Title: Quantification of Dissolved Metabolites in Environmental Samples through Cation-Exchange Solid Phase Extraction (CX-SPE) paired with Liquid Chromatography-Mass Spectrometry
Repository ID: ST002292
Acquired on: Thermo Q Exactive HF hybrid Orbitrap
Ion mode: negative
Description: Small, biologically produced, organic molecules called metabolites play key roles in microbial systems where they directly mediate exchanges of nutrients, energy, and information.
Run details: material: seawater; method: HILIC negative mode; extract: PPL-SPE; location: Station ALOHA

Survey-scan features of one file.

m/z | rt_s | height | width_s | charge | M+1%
363.182 | 97 | 9.9e4 | 22 | - | -
211.134 | 97 | 9.7e4 | 12 | - | -
305.140 | 97 | 8.7e4 | 39 | - | -
419.172 | 97 | 7.9e4 | 29 | - | -
177.092 | 97 | 6.9e4 | 20 | - | -
308.842 | 97 | 6.4e4 | 11 | - | -
433.151 | 97 | 6.3e4 | 21 | - | -
423.131 | 97 | 6.0e4 | 23 | - | -
333.099 | 97 | 5.6e4 | 18 | - | -
299.078 | 97 | 5.3e4 | 7 | - | -
350.134 | 97 | 5.3e4 | 16 | - | -
227.469 | 97 | 5.1e4 | 10 | - | -
257.140 | 97 | 4.8e4 | 5 | - | -
229.145 | 97 | 4.4e4 | 7 | - | -
449.183 | 97 | 4.2e4 | 5 | - | -
373.130 | 97 | 3.9e4 | 9 | - | -
227.202 | 98 | 2.4e5 | 127 | - | -
321.135 | 98 | 2.1e5 | 28 | - | -
239.129 | 98 | 1.4e5 | 24 | - | -
391.177 | 98 | 1.0e5 | 28 | - | -
319.156 | 98 | 1.0e5 | 24 | - | -
263.129 | 98 | 9.8e4 | 13 | - | -
317.140 | 98 | 9.4e4 | 27 | - | -
351.182 | 98 | 7.7e4 | 38 | - | -
321.172 | 98 | 7.7e4 | 29 | - | -
333.172 | 98 | 7.5e4 | 37 | - | -
405.120 | 98 | 7.4e4 | 29 | - | -
403.177 | 98 | 7.1e4 | 18 | - | -
389.125 | 98 | 6.9e4 | 28 | - | -
183.004 | 98 | 6.6e4 | 22 | - | -
221.155 | 98 | 6.5e4 | 23 | - | -
409.188 | 98 | 6.5e4 | 23 | - | -
391.105 | 98 | 5.6e4 | 14 | - | -
216.933 | 98 | 5.4e4 | 5 | - | -
148.113 | 98 | 5.3e4 | 13 | - | -
214.935 | 98 | 5.1e4 | 4 | - | -
405.193 | 98 | 4.9e4 | 12 | - | -
275.093 | 98 | 4.8e4 | 22 | - | -
411.167 | 98 | 4.7e4 | 10 | - | -
249.077 | 98 | 3.7e4 | 6 | - | -
